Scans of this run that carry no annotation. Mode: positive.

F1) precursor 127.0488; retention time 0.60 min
127.0481	100
84.9575	38
102.9684	14
85.9608	3
125.0888	3

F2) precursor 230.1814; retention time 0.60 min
230.1843	100
100.0726	54
214.0694	9
151.0727	9
213.0080	8
213.1187	8
205.9603	7
196.9181	7
113.9832	6
189.0073	6
141.9627	6
149.0987	6
188.9643	6
197.1509	5
202.0176	5

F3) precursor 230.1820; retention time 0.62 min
230.1841	100
100.0741	51
172.0939	11
219.8432	10
211.0057	7
188.1771	6
116.9690	6
212.9781	6
190.9748	6
220.9670	6
171.1471	5
183.0086	5
84.0769	4
159.9615	4
213.1535	4
132.0100	4
204.9008	3
212.9207	3
112.0854	3
177.0112	3
185.1486	3

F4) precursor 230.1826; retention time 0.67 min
230.1844	100
100.0711	30
114.0871	12
141.0385	8
201.0139	7
190.0069	6
202.2148	6
211.9111	5
212.9965	5
161.0104	4
182.9032	4
212.9668	4
219.0248	4

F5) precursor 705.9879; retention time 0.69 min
644.0106	100
705.9839	79
602.0251	21
685.9726	19
187.9644	18
537.1162	13
603.0261	13
646.0128	11
645.0052	11
384.0283	10
286.9677	10
596.7050	10
636.7716	10
457.0457	9
434.0536	8
505.1801	8
311.9591	8
507.9741	8
572.4222	8
88.1092	7
482.2130	7
518.0154	7
460.8717	7
547.1675	7
241.1469	6
433.9778	6
582.0037	6
440.9791	6
475.9900	6
502.8333	6
377.9382	5
589.4374	5
599.5766	5

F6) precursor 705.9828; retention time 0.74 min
644.0073	100
705.9783	73
645.0186	20
677.9819	12
642.7498	11
538.4381	11
86.1032	11
495.9341	9
582.0410	9
272.9155	7
522.3380	7
536.7805	7
595.9943	7
455.0158	6
525.3441	6
562.0096	6
248.9431	6
582.0104	6
455.9716	6
602.0139	5
627.9640	5
644.5407	5
669.2385	5
435.9710	5
663.3774	5
623.0073	5
639.9919	5
686.8139	5

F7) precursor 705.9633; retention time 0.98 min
644.0079	100
645.0095	28
554.9818	10
603.0144	10
123.0528	9
602.0367	8
289.9415	8
290.0118	8
393.9760	7
277.9005	7
351.9609	6
567.9804	6
268.9241	6
367.0442	6
323.0386	6
435.9785	6
437.9711	6
460.7281	6
644.8026	6
416.9673	5
524.9416	5
582.4679	5
615.9648	5
580.0049	4

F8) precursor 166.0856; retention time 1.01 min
166.0838	100
120.0794	78
84.9567	22
131.0445	22
146.9354	13
148.9644	12
143.9957	9
149.0523	8
96.9947	7
136.9490	7
102.9694	6
118.9407	6
119.9401	5

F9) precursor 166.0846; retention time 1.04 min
120.0782	100
166.0843	32
84.9573	16
144.0005	11
149.0578	8
125.9832	8
127.0182	6
77.0367	5
131.0260	5
79.0499	3
107.0380	3
121.0799	3

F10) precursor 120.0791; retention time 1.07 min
120.0788	100
103.0520	16
78.9836	4
91.0529	4

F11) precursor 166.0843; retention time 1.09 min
120.0787	100
166.0835	72
121.0830	14
84.9578	10
149.0595	8
131.0484	7
107.0447	5
102.9677	3
162.0166	3
103.0508	3
118.9405	2
120.9945	2

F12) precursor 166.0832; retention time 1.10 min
120.0785	100
166.0844	37
103.0528	11
84.9579	10
149.0573	6
143.9940	5
121.0804	3
107.0469	3
125.9855	3
104.0555	2
93.0709	2

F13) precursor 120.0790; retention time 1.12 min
120.0785	100
114.9764	10
77.0046	9
103.0508	9
93.0672	4

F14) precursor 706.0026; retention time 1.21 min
644.0094	100
602.0146	13
538.0189	12
310.7704	11
243.9853	9
393.9699	9
593.4738	8
582.0205	8
363.2682	7
577.9047	7
312.9532	7
564.7900	6
84.0811	6
84.9081	6
254.9229	6
677.7935	6
269.9318	6
683.9711	6
703.9440	6
645.0168	6
512.8769	5
537.8970	5
455.9146	5
553.9521	5
637.8146	5
603.0340	5
700.6917	4
491.1118	4
535.8896	4
648.8226	4
352.9464	4
467.0825	4
496.9335	4
513.9493	4
564.8628	4
685.9650	4

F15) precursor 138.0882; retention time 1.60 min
138.0867	100
90.9449	12
102.7395	10

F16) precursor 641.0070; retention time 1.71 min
641.0112	100
276.1385	50
385.4109	50
622.0459	41
312.9754	39
522.9147	37
181.0313	36
537.2001	36
596.8041	34
617.9602	34
356.8012	33
392.2728	33
578.8043	33
363.0256	31
362.0795	30
229.9100	29
637.9531	29
362.9961	27
549.7604	27
560.8683	27
508.8358	26
563.0027	24
268.9243	23
476.7500	23
499.9934	23

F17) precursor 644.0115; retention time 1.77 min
644.0135	100
641.0085	18
474.0357	7
595.4617	5
519.6601	5
204.0746	5
499.7603	5
314.9496	4
186.9614	4
605.5635	4
293.9207	4
641.4872	4
530.6205	4
627.0460	4
195.9451	3
536.7048	3
302.0918	3
541.9940	3
607.1752	3
414.3436	3
470.8579	3
248.9270	3
276.9936	3
505.0979	3
642.0374	3
486.8571	3
602.0223	3
636.5034	2
500.9108	2

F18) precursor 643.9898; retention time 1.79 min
641.0074	100
602.0312	51
449.9477	45
497.9983	36
496.0723	35
571.1085	34
349.8839	32
355.1519	32
335.0906	31
335.8687	31
601.9854	31
368.9843	27
565.8358	27
566.8187	27
294.1440	25
314.8156	25
376.9688	25
327.9234	24
459.0241	24
617.9529	24
351.8440	23
557.9404	23
581.9862	23
620.1512	23
543.4671	22
248.9688	20
455.9753	20
337.1942	19
602.5975	19
378.9536	18

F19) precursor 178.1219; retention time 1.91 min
178.1198	100
119.0469	22
141.0095	5
121.0250	5
135.9420	3
150.0099	3
91.0532	3
100.9914	3
103.0370	3
116.9487	3

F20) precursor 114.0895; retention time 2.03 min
114.0883	100
90.9463	8
108.9583	6
100.9280	4
100.9417	3

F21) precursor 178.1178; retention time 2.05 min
178.1207	100
119.0458	35
91.0534	13
91.0402	7
158.9588	6
140.0374	5
133.0069	5
130.9621	5
171.8572	4
77.0041	4

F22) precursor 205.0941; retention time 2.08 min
188.0670	100
146.0567	15
189.0725	12
205.0942	12
144.0737	9
132.0770	8
143.0723	7
195.0455	6
147.0546	5
159.0949	5
187.9451	5
117.0562	5
106.9933	4
179.9418	4
119.0582	4
153.0807	4
118.0671	4
149.0295	3
155.0553	3
186.9591	3

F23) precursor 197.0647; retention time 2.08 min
197.0659	100
140.0445	22
110.9715	8
137.0651	6
156.9546	6
152.9191	4
144.0372	4
166.0242	4
182.1316	4

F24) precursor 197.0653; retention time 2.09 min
197.0646	100
140.0431	43
182.0424	10
174.9692	6
158.0531	5
98.9217	5
142.9810	5
106.9859	5
156.9691	5
180.9378	4
194.7779	4
97.9884	4
167.9822	4
179.0515	3
93.0653	2

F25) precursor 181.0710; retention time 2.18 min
181.0699	100
124.0469	17
141.9530	12
158.0452	10
113.9658	9
95.9690	8
95.0463	8
118.0445	7
122.1395	7
158.9620	7
159.9607	7
140.9629	6
170.9512	5

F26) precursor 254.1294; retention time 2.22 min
239.1472	100
133.0841	89
89.0577	55
103.0366	49
207.1205	32
121.0847	18
235.1163	14
87.0411	13
131.0668	13
104.0408	9
151.0921	9
234.9466	8
137.0683	6
104.1026	4
170.9685	4
103.0705	4
254.1258	4
119.0695	3
182.9888	3
140.1429	3
195.1193	3
147.0591	3
243.0674	3
195.0959	3
218.9371	3
165.0723	3
235.9488	2

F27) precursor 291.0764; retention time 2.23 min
289.0857	100
289.2104	20
265.0951	19
247.0763	17
205.0242	16
151.0256	16
232.0908	15
281.0251	14
231.0844	13
159.0296	12
237.0361	11
257.1552	10
263.0783	9
203.0492	8
115.0044	8
148.0575	8
223.0247	8
239.0756	8
160.0719	8
196.9177	8
171.9961	7
177.0356	7
204.9894	7
211.1245	7
272.8704	7
221.0742	7
235.0879	7

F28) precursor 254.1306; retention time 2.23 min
239.1474	100
133.0835	80
103.0367	61
89.0589	57
207.1207	41
147.0643	24
131.0689	22
121.0846	16
208.1238	14
177.1103	11
107.0680	8
151.0935	7
104.0419	6
235.1167	6
132.0741	6
191.0927	6
87.0397	5
186.9960	4
236.1177	4
221.1436	4
178.0385	4
234.0054	3
123.0850	3
254.1283	3
93.9645	3
175.0672	3
90.0550	2
178.1071	2
195.1186	2

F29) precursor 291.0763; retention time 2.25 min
289.0864	100
231.0760	10
177.0451	9
161.0659	8
265.0323	7
271.1830	6
182.0807	6
184.9988	6
203.0587	5
133.0203	5
266.9265	5
282.9422	5
151.0251	5
166.9106	5
207.0479	5
245.0833	4
250.9699	4
86.1026	4
187.8764	4
174.1272	4
276.0276	4
247.1219	4
265.0854	4
84.0420	4
107.0825	4
112.9979	3
177.0172	3
158.9701	3
246.0363	3
195.0511	3
221.0689	3
256.0514	3
262.1537	3
201.1633	3
228.9135	3

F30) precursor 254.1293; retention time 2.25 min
239.1490	100
103.0369	88
133.0835	74
89.0575	58
131.0700	28
207.1183	27
121.0825	18
87.0432	15
151.0939	12
147.0650	9
163.0972	8
177.1074	8
235.1196	7
134.0890	7
191.0925	6
234.9590	5
195.1213	4
90.0619	4
190.9743	4
240.1557	4
103.0778	4
212.1283	4
228.9104	4
219.0910	4
236.9318	4
104.0398	3
231.9297	3
208.1208	3
225.9940	3
239.8545	3

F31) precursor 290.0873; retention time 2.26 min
290.0910	100
220.9266	30
232.8796	27
159.0324	22
231.0845	22
84.0793	20
95.0574	16
96.9961	16
177.0349	16
153.0525	15
214.1408	15
217.0927	15
156.0357	14
221.1005	14
266.8925	13
170.1354	12
230.1629	12
207.0468	11
232.0802	10
271.2056	10

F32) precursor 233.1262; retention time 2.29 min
102.0529	100
233.1256	68
188.0680	63
146.0581	24
147.0618	11
189.0717	10
103.0552	9
144.0773	4
118.0551	4
113.0564	3
116.9862	3
130.0614	3
187.1138	3
168.1044	3
224.1063	3
163.0249	2
214.9926	2
117.0571	2
121.9787	2

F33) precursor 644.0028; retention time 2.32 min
641.0115	100
208.9489	60
186.9622	56
602.0341	54
562.0028	48
561.2963	45
304.0787	42
508.0211	32
514.7703	32
337.9312	30
373.9677	27
407.0882	27
328.0536	26
575.3022	26
479.9822	25
571.6594	25
617.9679	25
241.1290	24
507.1562	24
229.9160	23
539.0259	23
638.9780	23
641.1458	23
582.0124	21
628.1070	21
453.0842	20
603.9882	20
338.0067	19
622.0061	19

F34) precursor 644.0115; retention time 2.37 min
644.0132	100
602.0172	22
641.0018	12
641.5026	12
616.0731	8
356.9483	7
183.0409	7
317.9947	7
387.8704	7
513.1430	7
612.8610	6
468.0031	6
207.0581	6
463.9410	6
490.1109	6
501.9806	6
330.8670	5
366.1828	5
393.9896	5
201.9974	5
605.0076	5
241.0687	5
363.0950	5
540.0071	5
545.1781	5
594.2646	5
613.1122	5
602.9998	4
270.9959	4
395.1895	4
488.0986	4
227.8802	4
418.1616	4
457.9720	4
473.9441	4
582.0115	4

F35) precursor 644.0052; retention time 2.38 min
644.0109	100
640.9975	28
602.0272	20
266.0140	9
351.8564	7
364.9590	6
486.7401	6
529.9337	5
433.1473	5
567.9424	5
271.1218	4
466.9733	4
551.5506	4
559.6847	4
573.0574	4
483.0295	4
621.7178	4
642.0009	4
268.9618	4
641.7390	4
363.0577	4
450.0721	4
499.9778	4
507.5298	4
641.1555	4
642.1245	4
345.1764	4
358.9486	4
230.0170	3
290.9449	3
379.1174	3
505.2267	3
561.3076	3
520.8676	3
625.9562	3
432.1593	3

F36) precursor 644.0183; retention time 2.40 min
641.0057	100
602.0154	91
640.9193	52
518.0225	45
372.0773	42
398.9794	41
603.0225	37
615.1841	35
641.5005	33
354.9537	30
517.0726	30
438.8604	29
317.7355	27
228.1075	26
247.9290	26
588.5823	26
563.9899	25
472.4590	24
603.0840	24
622.0319	24
397.2346	23
512.3880	23
606.7101	23
639.9672	23
254.9207	22
264.9706	22
388.8969	22
582.0256	22
208.9848	21
288.9867	21
317.1278	21
579.8696	21
267.9389	20
320.9090	20
331.2236	20
582.0651	20

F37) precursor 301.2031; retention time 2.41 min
283.1731	100
133.0837	22
89.0582	20
284.1773	12
177.1097	10
239.1465	2
134.0870	2
285.1762	2

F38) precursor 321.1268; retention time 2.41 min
319.1345	100
262.1286	4
261.1277	3

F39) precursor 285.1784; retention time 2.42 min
89.0583	100
133.0840	88
283.1731	49
134.0869	35
177.1109	16
90.0607	9
239.1467	8
107.0669	7
178.1155	6
135.0872	5
195.1183	5
285.1745	5
240.1474	4
151.0927	3
102.0542	3
226.2321	3
87.0425	2
263.9009	2
265.1716	2

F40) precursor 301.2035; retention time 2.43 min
283.1735	100
89.0580	32
133.0839	26
177.1107	13
284.1761	12
195.1204	2

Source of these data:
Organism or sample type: Homo sapiens
Acquired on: maXis impact HD
Preparation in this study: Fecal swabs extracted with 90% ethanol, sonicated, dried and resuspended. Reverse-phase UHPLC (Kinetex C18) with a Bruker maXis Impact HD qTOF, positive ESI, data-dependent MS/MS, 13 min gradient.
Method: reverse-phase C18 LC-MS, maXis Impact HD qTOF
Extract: 90% ethanol-water
Material: stool (fecal swab)
Title: American Gut Phase 1 - Metabolomics
